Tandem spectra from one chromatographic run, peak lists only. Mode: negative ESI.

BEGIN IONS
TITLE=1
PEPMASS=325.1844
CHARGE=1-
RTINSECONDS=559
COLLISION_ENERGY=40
325.1845 999
203.0868 832
203.0328 38
202.0788 967
201.0713 301
183.0123 375
END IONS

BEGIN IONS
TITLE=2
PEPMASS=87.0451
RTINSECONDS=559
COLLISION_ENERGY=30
87.0454 999
53.8769 222
END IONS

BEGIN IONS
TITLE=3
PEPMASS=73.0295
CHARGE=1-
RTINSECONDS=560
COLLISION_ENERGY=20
70.3279 999
END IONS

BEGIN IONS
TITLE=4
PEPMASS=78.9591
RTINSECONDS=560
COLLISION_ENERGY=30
79.0177 999
78.9592 480
78.9192 448
END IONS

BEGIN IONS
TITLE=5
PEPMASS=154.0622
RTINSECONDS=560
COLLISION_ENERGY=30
154.0623 999
112.0521 542
77.6157 535
END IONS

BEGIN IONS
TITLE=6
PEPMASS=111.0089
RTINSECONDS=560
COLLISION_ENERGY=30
111.0112 999
102.1669 776
69.5883 729
END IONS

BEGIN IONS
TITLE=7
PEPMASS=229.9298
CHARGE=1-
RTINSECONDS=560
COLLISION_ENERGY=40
203.0869 824
202.0788 999
201.0705 325
194.0996 41
69.9363 36
END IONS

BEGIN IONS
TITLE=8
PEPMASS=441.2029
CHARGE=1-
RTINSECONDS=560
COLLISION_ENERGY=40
441.2027 999
348.2004 27
333.1752 25
294.1493 54
278.1198 19
254.1550 90
203.0871 465
202.0788 540
202.0538 20
201.0721 100
182.0264 17
165.8127 19
END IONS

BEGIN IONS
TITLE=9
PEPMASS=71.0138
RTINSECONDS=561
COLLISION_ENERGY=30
71.0139 999
END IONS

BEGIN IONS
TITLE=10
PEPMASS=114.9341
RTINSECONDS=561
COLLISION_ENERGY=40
114.9341 999
99.9261 22
97.9313 183
84.9385 6
END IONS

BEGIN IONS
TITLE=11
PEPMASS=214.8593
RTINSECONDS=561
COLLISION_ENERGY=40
214.8596 506
203.0869 999
202.0788 970
202.0573 33
201.0714 320
197.8567 679
186.9121 51
170.9254 59
150.9095 28
116.9286 255
114.9341 231
61.9884 43
END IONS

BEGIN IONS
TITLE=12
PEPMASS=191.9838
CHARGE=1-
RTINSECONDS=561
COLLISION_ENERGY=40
132.9705 161
99.9257 130
61.1879 76
59.0139 999
END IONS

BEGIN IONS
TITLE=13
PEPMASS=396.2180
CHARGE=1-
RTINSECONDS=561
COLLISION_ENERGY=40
396.2184 964
380.1882 39
366.2222 45
351.1965 120
335.2017 35
218.8647 32
203.0873 837
202.9762 34
202.0788 999
202.0574 22
202.0275 34
201.0719 260
179.0275 31
55.0740 32
END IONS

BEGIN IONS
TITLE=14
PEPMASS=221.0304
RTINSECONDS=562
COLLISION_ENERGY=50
203.0868 931
202.0788 999
201.0723 279
198.8828 31
178.9835 81
156.9207 69
130.0399 30
59.0139 35
END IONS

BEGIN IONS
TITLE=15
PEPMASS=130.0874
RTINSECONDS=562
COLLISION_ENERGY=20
130.0874 999
122.3259 53
112.9027 55
84.8451 55
55.6549 61
51.0884 66
END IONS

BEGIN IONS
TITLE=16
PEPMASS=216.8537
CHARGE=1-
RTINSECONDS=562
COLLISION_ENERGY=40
216.8539 660
203.0872 141
202.0788 140
201.0716 56
199.8512 999
174.9928 21
116.9286 793
99.9260 50
59.0139 78
END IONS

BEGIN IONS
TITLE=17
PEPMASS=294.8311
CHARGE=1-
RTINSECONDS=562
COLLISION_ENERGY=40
294.8310 99
276.8207 691
259.8189 165
203.0868 908
202.1030 30
202.0788 999
202.0540 40
201.0709 262
194.9058 81
176.8960 88
116.9287 230
98.9560 41
96.9603 43
63.0789 27
END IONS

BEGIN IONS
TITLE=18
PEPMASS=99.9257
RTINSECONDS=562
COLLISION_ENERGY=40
99.9258 999
94.1181 22
53.9435 23
END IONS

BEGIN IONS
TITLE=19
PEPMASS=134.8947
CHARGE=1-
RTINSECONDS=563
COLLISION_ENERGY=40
134.8947 999
120.0214 12
108.0320 6
99.9259 42
93.0345 13
93.0209 6
92.0263 11
66.0098 24
END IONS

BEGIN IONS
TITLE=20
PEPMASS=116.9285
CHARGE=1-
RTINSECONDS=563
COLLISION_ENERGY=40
116.9293 15
100.9259 999
90.0096 121
66.0098 24
END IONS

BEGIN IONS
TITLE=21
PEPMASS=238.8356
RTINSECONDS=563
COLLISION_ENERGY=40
238.8361 318
223.0278 260
207.0417 97
203.0867 979
202.0788 999
201.0716 308
196.9800 53
194.9056 208
178.2237 31
142.9254 63
116.9289 302
115.9206 232
99.9258 34
61.9884 94
59.0138 517
58.0791 35
END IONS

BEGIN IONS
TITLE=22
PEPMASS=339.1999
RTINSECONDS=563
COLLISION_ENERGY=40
339.2005 999
238.8389 33
203.0870 753
202.0788 905
202.0568 26
201.0721 307
199.8522 48
183.0122 424
149.9752 27
123.1141 32
111.0562 26
END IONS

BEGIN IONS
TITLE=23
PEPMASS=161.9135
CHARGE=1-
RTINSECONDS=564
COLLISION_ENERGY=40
161.9140 154
153.8542 19
120.0320 25
117.9289 115
115.9208 999
66.0099 38
61.9885 22
END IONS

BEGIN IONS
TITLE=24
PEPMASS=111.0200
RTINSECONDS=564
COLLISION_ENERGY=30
111.0204 999
68.0255 262
END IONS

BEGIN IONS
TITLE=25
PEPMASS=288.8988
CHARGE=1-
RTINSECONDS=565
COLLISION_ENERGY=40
288.8981 273
270.8862 46
261.8748 52
246.8878 78
244.9092 433
229.8857 872
226.8986 66
211.8752 52
203.0873 923
202.0788 999
201.0719 296
131.8677 35
END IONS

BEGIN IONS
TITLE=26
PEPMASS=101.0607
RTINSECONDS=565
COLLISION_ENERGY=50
101.0610 999
86.0772 72
END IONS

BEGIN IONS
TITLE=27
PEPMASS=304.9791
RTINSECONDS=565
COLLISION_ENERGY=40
304.9788 229
272.2237 35
218.9418 59
203.0865 900
202.1031 43
202.0788 999
201.9388 51
201.0712 291
200.9330 45
177.9032 92
162.9163 192
100.9337 68
99.9265 44
85.0297 80
64.9312 38
END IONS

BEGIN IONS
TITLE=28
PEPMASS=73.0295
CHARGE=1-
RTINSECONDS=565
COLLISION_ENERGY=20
54.8898 999
END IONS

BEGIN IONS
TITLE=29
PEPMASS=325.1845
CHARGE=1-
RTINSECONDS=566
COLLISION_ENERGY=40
325.1848 968
203.0868 847
202.0788 999
201.0719 272
183.0121 404
174.0507 36
172.1031 36
118.0806 35
83.9556 31
END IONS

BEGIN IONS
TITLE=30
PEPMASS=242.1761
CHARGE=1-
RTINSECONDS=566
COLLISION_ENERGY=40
242.1757 367
238.1402 38
225.1501 159
203.0867 882
202.0788 999
201.0715 291
181.1596 74
94.0024 36
60.0505 35
END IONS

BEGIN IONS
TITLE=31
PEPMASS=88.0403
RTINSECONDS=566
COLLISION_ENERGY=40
88.0405 999
END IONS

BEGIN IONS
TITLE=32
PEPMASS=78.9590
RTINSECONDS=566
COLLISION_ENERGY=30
78.9592 999
55.2515 303
50.0921 316
END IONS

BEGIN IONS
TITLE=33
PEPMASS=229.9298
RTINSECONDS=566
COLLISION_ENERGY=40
203.0866 857
202.0788 999
202.0564 76
201.0723 258
88.9104 35
70.9813 34
END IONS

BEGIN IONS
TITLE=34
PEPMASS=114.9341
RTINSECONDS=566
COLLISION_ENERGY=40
114.9341 999
99.9261 32
97.9314 230
84.9387 20
END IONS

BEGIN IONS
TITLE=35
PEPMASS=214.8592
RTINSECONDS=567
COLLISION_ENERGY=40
214.8593 492
203.0871 993
203.0523 37
202.0788 999
201.0717 359
197.8567 693
192.1593 38
186.9123 49
170.9238 63
116.9286 318
114.9346 241
75.9859 32
END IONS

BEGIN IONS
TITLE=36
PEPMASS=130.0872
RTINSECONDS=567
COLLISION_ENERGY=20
130.0873 999
92.3559 76
51.4092 59
END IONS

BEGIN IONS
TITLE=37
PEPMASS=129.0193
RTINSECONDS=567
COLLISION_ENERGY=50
107.2305 834
66.4683 818
61.9011 830
52.5320 999
END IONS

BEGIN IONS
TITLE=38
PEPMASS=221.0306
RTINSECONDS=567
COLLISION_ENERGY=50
203.0869 944
202.0788 999
201.0718 301
178.9843 79
156.9208 42
59.0142 49
END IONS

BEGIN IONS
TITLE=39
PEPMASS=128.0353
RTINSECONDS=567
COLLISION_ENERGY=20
128.0357 999
69.0700 199
END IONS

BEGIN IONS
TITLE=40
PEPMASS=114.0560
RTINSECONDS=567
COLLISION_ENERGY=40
114.0564 389
97.9312 999
88.3186 114
78.4103 138
70.5129 116
70.3285 100
64.4933 128
60.8500 114
END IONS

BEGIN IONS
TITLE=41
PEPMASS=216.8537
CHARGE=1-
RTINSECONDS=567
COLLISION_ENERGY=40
216.8540 683
203.0873 150
202.0788 194
201.0720 46
199.8513 999
174.9927 26
116.9287 845
99.9258 40
59.0139 88
END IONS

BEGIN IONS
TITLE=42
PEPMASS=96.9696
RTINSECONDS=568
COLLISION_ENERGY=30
96.9696 768
78.9661 548
78.9592 999
54.0026 364
END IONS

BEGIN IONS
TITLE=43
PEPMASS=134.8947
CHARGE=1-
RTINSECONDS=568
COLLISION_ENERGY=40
134.8947 999
120.0216 13
108.0316 24
99.9258 43
93.0347 20
93.0208 23
92.0267 13
66.0098 51
END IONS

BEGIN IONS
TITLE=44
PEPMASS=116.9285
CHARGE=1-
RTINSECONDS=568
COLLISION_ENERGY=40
100.9259 999
90.0096 116
81.1457 12
74.3148 14
66.0097 35
END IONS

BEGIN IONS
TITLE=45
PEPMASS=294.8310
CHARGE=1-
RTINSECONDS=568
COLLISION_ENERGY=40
294.8313 142
276.8776 33
276.8203 706
259.8191 135
209.0524 34
203.0866 841
202.0788 999
201.0713 342
194.9055 77
176.8954 102
116.9288 205
96.9601 83
END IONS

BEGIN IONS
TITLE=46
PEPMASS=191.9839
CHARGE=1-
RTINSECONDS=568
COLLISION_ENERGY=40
182.0592 80
170.9135 71
132.9712 123
99.9259 140
59.0138 999
END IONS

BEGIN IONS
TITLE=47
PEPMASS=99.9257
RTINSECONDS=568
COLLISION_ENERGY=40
99.9258 999
92.6228 22
82.3783 23
79.0876 24
67.1026 23
63.6511 22
56.1577 24
END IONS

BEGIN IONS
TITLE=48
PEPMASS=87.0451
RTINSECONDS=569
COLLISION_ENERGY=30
87.0453 999
56.9596 226
53.6548 222
END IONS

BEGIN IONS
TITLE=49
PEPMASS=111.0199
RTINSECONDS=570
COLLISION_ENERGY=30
111.0201 999
81.0272 242
67.0187 257
END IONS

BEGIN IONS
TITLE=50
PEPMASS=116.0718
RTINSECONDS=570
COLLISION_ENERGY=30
116.0719 110
99.9259 999
END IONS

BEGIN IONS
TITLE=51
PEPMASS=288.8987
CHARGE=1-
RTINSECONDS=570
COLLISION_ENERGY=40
203.0871 729
202.0788 999
201.0716 570
144.9978 39
52.9573 34
END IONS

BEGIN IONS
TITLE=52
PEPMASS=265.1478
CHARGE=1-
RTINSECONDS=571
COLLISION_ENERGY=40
235.1795 34
203.0867 641
202.0788 999
201.0714 584
121.9134 35
69.0389 41
51.0766 36
END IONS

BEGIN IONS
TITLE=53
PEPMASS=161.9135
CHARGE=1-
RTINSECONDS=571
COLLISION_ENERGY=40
122.5918 639
93.0210 890
91.5676 612
66.0101 999
54.5522 684
52.3294 686
END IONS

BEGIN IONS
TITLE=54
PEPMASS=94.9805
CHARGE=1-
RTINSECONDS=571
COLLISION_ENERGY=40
55.3306 999
END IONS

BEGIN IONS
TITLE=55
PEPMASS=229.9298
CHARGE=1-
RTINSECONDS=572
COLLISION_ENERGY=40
211.4475 39
203.0870 617
202.0788 999
201.0714 888
164.6123 37
127.3930 36
52.2548 33
END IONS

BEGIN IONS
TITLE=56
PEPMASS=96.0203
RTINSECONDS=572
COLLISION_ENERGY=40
96.0205 999
79.7342 20
60.0557 16
54.2277 20
52.0432 17
END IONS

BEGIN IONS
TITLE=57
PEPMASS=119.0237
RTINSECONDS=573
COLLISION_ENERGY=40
96.6415 257
95.9736 261
71.5901 241
66.0101 999
52.7641 225
END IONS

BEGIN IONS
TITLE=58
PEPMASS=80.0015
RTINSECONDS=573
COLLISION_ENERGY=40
80.0019 999
59.0319 17
52.3676 16
END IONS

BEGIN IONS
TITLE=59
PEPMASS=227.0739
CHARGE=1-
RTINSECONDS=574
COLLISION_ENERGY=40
203.0880 385
202.0788 654
201.0721 999
89.0149 28
END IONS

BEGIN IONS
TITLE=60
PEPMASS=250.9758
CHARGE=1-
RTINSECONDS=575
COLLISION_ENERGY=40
203.0873 336
202.0788 647
201.0728 999
84.9913 508
80.0003 75
END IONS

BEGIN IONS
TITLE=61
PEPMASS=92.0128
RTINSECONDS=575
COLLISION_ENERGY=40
66.0101 999
64.3089 752
END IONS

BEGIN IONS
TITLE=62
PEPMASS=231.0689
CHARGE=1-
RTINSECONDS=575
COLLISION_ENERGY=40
231.0693 142
203.0865 436
202.0788 842
201.0713 999
129.0719 93
119.9751 114
END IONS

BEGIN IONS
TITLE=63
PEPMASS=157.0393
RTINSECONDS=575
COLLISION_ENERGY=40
157.0403 999
94.1499 249
57.2967 237
53.6574 211
51.4635 231
END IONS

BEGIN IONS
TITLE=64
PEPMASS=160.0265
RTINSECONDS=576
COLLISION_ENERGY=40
160.0266 108
133.0277 999
118.0170 134
117.0218 46
108.0324 57
95.0569 34
90.0103 42
66.0104 156
END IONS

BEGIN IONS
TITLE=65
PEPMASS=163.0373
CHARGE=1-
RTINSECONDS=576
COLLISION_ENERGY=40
135.0437 999
108.0330 443
66.0105 343
END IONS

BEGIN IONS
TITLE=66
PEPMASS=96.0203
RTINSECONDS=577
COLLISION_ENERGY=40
96.0206 999
73.1008 19
69.0097 21
63.7073 17
END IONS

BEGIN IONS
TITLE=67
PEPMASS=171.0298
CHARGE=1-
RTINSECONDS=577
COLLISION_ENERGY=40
145.0281 543
73.7311 400
66.0101 999
53.9623 333
END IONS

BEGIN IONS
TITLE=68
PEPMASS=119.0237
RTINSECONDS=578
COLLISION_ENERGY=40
93.0403 293
93.0306 265
93.0212 281
92.0130 326
66.0102 999
END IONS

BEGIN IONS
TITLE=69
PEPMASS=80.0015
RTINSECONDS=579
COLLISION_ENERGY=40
80.0019 999
67.1832 147
55.0482 139
END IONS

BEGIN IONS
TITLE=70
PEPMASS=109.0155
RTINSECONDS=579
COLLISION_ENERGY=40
109.0161 999
90.9146 36
83.6260 36
74.3678 37
68.1198 39
66.0101 71
END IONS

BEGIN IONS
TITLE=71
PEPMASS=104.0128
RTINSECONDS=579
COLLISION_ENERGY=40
104.0135 999
75.2574 406
60.2730 330
56.5297 324
END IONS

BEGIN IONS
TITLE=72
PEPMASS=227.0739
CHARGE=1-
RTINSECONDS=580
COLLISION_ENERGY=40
203.0874 425
202.0780 697
201.0709 999
63.9796 86
END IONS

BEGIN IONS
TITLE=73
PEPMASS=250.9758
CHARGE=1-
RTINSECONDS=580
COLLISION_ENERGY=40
250.9783 130
203.0870 333
202.0794 681
201.0723 999
198.9872 84
84.9911 630
79.0914 76
END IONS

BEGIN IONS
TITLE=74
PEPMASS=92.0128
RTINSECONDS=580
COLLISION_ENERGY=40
64.9675 999
END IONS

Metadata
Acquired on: Thermo Orbitrap Exploris 120
This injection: run type: pooled QC; chromatography: HILIC; Premier ZHILIC column (2.1 × 100 mm, 1.7 μm); material: Colon
Project: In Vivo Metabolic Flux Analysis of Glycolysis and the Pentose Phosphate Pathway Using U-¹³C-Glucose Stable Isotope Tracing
